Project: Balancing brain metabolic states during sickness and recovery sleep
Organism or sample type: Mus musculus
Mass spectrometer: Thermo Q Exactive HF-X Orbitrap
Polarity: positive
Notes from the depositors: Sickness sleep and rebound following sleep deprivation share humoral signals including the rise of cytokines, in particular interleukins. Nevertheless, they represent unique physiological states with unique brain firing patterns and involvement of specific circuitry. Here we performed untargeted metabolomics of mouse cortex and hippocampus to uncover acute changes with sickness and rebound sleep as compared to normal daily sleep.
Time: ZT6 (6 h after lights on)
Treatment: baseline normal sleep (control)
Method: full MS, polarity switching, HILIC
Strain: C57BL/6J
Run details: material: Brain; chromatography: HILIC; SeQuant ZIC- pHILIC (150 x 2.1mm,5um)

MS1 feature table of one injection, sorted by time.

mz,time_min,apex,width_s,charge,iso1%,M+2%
98.0713,0.08,7.9e5,5,-,-,-
112.0869,0.08,6.7e5,5,-,-,-
103.0866,0.08,6.2e5,8,-,-,-
110.0713,0.08,5.8e5,5,-,-,-
84.0556,0.08,4.2e5,5,-,-,-
140.0819,0.08,3.3e5,5,-,-,-
122.0713,0.08,3.1e5,5,-,-,-
124.0969,0.19,1.6e6,5,-,-,-
132.1019,0.25,1.4e6,35,-,-,-
152.1281,0.44,1.6e6,5,-,-,-
124.0885,0.52,1.3e5,8,-,-,-
85.0760,0.54,1.2e6,5,-,-,-
110.0713,0.54,4.3e5,5,-,-,-
103.0866,0.54,4.2e5,8,-,-,-
101.0346,0.54,1.9e5,8,-,-,-
98.0713,0.55,9.7e5,5,-,-,-
122.0713,0.55,2.3e5,7,-,-,-
97.0760,0.55,2.2e5,10,-,-,-
125.0822,0.55,1.9e5,18,-,-,-
136.0869,0.55,1.6e5,14,-,-,-
152.1281,0.61,1.8e6,38,-,-,-
215.0941,0.61,1.4e5,10,-,-,-
98.0713,0.92,1.7e6,5,-,-,-
85.0760,0.92,1.3e6,5,-,-,-
112.0869,0.92,1.1e6,5,-,-,-
110.0713,0.92,1.1e6,5,-,-,-
122.0713,0.92,6.4e5,5,-,-,-
84.0556,0.92,5.3e5,5,-,-,-
97.0761,0.92,5.2e5,5,-,-,-
140.0818,0.92,4.0e5,6,-,-,-
103.0866,0.92,3.9e5,7,-,-,-
136.0870,0.92,3.6e5,7,-,-,-
163.0978,0.92,3.0e5,7,-,-,-
125.0822,0.92,2.2e5,6,-,-,-
138.0662,0.92,2.1e5,5,-,-,-
115.0867,0.92,1.6e5,10,-,-,-
152.0819,0.94,1.6e5,7,-,-,-
212.0891,0.99,3.1e5,32,-,-,-
212.1210,0.99,2.6e5,43,-,-,-
125.0709,1.01,3.4e6,14,-,-,-
212.0697,1.03,2.6e5,17,-,-,-
135.1015,1.16,3.2e6,81,-,-,-
122.0713,1.16,4.8e5,7,-,-,-
137.0822,1.16,2.8e5,8,-,-,-
83.0603,1.18,2.3e6,5,-,-,-
98.0713,1.18,1.4e6,5,-,-,-
110.0713,1.18,1.1e6,3,-,-,-
112.0869,1.18,9.6e5,3,-,-,-
99.0553,1.18,8.7e5,5,-,-,-
84.0556,1.18,7.6e5,5,-,-,-
140.0818,1.18,6.7e5,5,-,-,-
113.0709,1.18,6.6e5,9,-,-,-
97.0760,1.18,5.5e5,3,-,-,-
87.0553,1.18,4.1e5,5,-,-,-
101.0345,1.18,3.4e5,6,-,-,-
125.0822,1.18,2.7e5,6,-,-,-
128.0819,1.18,2.7e5,8,-,-,-
126.0662,1.18,2.5e5,7,-,-,-
136.0869,1.18,2.3e5,7,-,-,-
128.1183,1.18,2.1e5,5,-,-,-
102.0662,1.18,1.8e5,9,-,-,-
117.0658,1.18,1.6e5,6,-,-,-
130.0975,1.18,1.3e5,15,-,-,-
323.5275,1.20,1.9e5,6,-,-,-
212.0714,1.22,2.2e5,15,-,-,-
441.0104,1.22,1.7e5,7,-,-,-
359.7330,1.22,1.6e5,7,-,-,-
484.7876,1.22,1.5e5,9,-,-,-
492.3229,1.22,1.2e5,5,-,-,-
710.3187,1.24,6.0e5,11,-,-,-
73.0760,1.24,3.9e5,5,-,-,-
475.2967,1.24,2.4e5,8,-,-,-
124.0158,1.24,2.1e5,7,-,-,-
152.0818,1.24,2.0e5,11,-,-,-
288.6881,1.24,1.9e5,6,-,-,-
568.4566,1.24,1.7e5,6,-,-,-
288.9387,1.24,1.3e5,5,-,-,-
82.9892,1.26,1.1e6,8,-,-,-
263.0077,1.26,6.6e5,9,-,-,-
532.3157,1.26,5.1e5,10,1,34,-
384.5813,1.26,3.4e5,12,3,57,-
540.4253,1.26,1.9e5,8,-,-,-
537.2710,1.26,1.6e5,7,-,-,-
551.3339,1.28,2.9e6,8,1,28,4
352.2971,1.28,1.9e6,9,1,16,-
568.3603,1.28,4.9e5,8,1,27,-
434.7795,1.28,4.6e5,10,2,51,-
290.1888,1.28,4.2e5,10,3,50,-
618.3525,1.28,3.2e5,8,-,-,-
343.1986,1.28,3.0e5,8,-,-,-
388.3414,1.28,2.0e5,6,-,-,-
335.2706,1.28,1.9e5,8,-,-,-
530.3002,1.28,1.9e5,8,-,-,-
685.3938,1.28,1.3e5,6,-,-,-
627.5340,1.28,1.2e5,6,-,-,-
469.3284,1.30,1.0e6,12,-,-,-
449.1484,1.30,8.0e5,8,1,22,-
554.3065,1.30,6.2e5,8,1,28,-
548.3344,1.30,4.6e5,8,-,-,-
711.3219,1.30,1.8e5,7,-,-,-
260.9920,1.30,1.8e5,7,-,-,-
107.0479,1.32,1.2e6,12,-,-,-
295.1901,1.32,8.4e5,8,1,22,-
296.2217,1.32,7.0e5,5,-,-,-
466.1749,1.32,4.6e5,7,-,-,-
212.0694,1.32,2.7e5,9,-,-,-
293.1906,1.33,1.4e6,8,2,34,-
239.1277,1.33,4.6e5,6,-,-,-
649.3468,1.33,3.9e5,10,-,-,-
311.1848,1.33,2.9e5,6,-,-,-
417.1584,1.35,1.3e6,8,-,-,-
742.4990,1.35,7.0e5,4,-,-,-
455.1808,1.37,2.8e6,9,1,34,-
663.4527,1.37,2.4e6,9,1,47,-
621.3099,1.37,2.1e6,8,-,-,-
79.6067,1.37,2.0e6,7,-,-,-
800.5046,1.37,1.9e6,7,1,44,-
205.1222,1.37,1.6e6,8,-,-,-
355.0695,1.37,9.1e5,4,-,-,-
692.3082,1.37,7.7e5,4,-,-,-
680.4798,1.37,6.6e5,4,-,-,-
178.8656,1.39,3.1e6,9,-,-,-
178.8681,1.39,2.7e6,9,-,-,-
719.4234,1.39,1.9e6,7,1,55,-
715.5009,1.39,1.6e6,6,-,-,-
163.1116,1.39,1.4e6,10,-,-,-
638.3357,1.39,1.2e6,4,-,-,-
118.2961,1.39,1.1e6,9,-,-,-
118.2974,1.39,8.7e5,10,-,-,-
147.0803,1.39,8.7e5,7,-,-,-
511.2434,1.39,7.3e5,6,-,-,-
179.1164,1.39,6.6e5,6,-,-,-
674.4014,1.39,6.1e5,4,-,-,-
81.1610,1.39,5.9e5,6,-,-,-
566.4325,1.39,5.9e5,7,-,-,-
657.3740,1.41,2.6e6,10,1,42,-
468.4406,1.41,2.3e6,11,1,36,-
531.2736,1.41,2.1e6,9,-,-,-
420.2526,1.41,2.0e6,10,-,-,-
601.3116,1.41,1.8e6,8,-,-,-
371.1010,1.41,1.7e6,8,-,-,-
223.0636,1.41,1.7e6,13,-,-,-
548.2998,1.41,1.4e6,7,-,-,-
219.1738,1.41,1.4e6,17,-,-,-
391.2836,1.41,1.3e6,14,-,-,-
219.1700,1.41,1.2e6,10,-,-,-
728.4479,1.41,1.0e6,8,-,-,-
681.4712,1.41,8.3e5,6,-,-,-
672.3853,1.41,6.4e5,4,-,-,-
209.1534,1.43,2.8e6,16,-,-,-
160.0797,1.43,2.1e6,10,-,-,-
597.5558,1.43,1.7e6,8,-,-,-
714.4204,1.43,1.6e6,8,-,-,-
641.3786,1.43,1.3e6,9,1,50,-
297.0821,1.43,1.3e6,9,-,-,-
713.4362,1.43,1.1e6,8,-,-,-
149.0596,1.43,1.1e6,13,-,-,-
221.1172,1.43,1.1e6,4,-,-,-
177.0869,1.43,1.0e6,18,-,-,-
227.1834,1.43,9.1e5,7,-,-,-
249.2574,1.45,2.9e6,9,-,-,-
285.2785,1.45,2.8e6,9,-,-,-
631.3363,1.45,1.9e6,13,-,-,-
326.3050,1.45,1.7e6,14,-,-,-
302.3242,1.45,1.6e6,23,-,-,-
112.8278,1.45,1.4e6,14,-,-,-
741.6389,1.45,1.3e6,26,-,-,-
614.5708,1.45,1.2e6,13,-,-,-
85.3247,1.45,1.1e6,13,-,-,-
782.5680,1.45,9.4e5,6,-,-,-
89.8274,1.45,9.1e5,13,-,-,-
208.1695,1.45,8.8e5,18,-,-,-
89.8281,1.45,8.6e5,9,-,-,-
621.6284,1.46,3.4e6,18,1,43,-
133.0645,1.46,3.2e6,4,-,-,-
415.2827,1.46,2.8e6,12,1,30,-
735.6079,1.46,2.3e6,16,-,-,-
284.3133,1.46,2.1e6,17,-,-,-
373.2944,1.46,2.0e6,11,-,-,-
285.2608,1.46,1.6e6,20,-,-,-
714.6039,1.46,1.3e6,21,-,-,-
263.2366,1.46,1.3e6,16,-,-,-
188.1280,1.46,1.2e6,19,-,-,-
321.3148,1.46,1.2e6,10,-,-,-
402.3378,1.46,1.1e6,26,-,-,-
450.3782,1.46,9.9e5,7,-,-,-
163.1480,1.46,8.7e5,9,-,-,-
272.2217,1.46,7.7e5,13,-,-,-
485.2895,1.46,6.9e5,8,-,-,-
285.2880,1.48,2.8e6,17,-,-,-
698.4982,1.48,2.8e6,18,1,44,-
284.2702,1.48,2.7e6,18,-,-,-
415.2323,1.48,2.4e6,9,-,-,-
285.3063,1.48,2.4e6,7,-,-,-
340.3569,1.48,2.2e6,12,-,-,-
444.4407,1.48,2.0e6,11,-,-,-
147.0651,1.48,1.5e6,11,-,-,-
125.0960,1.48,1.1e6,21,-,-,-
734.5682,1.48,1.1e6,9,-,-,-
173.1324,1.48,1.1e6,21,-,-,-
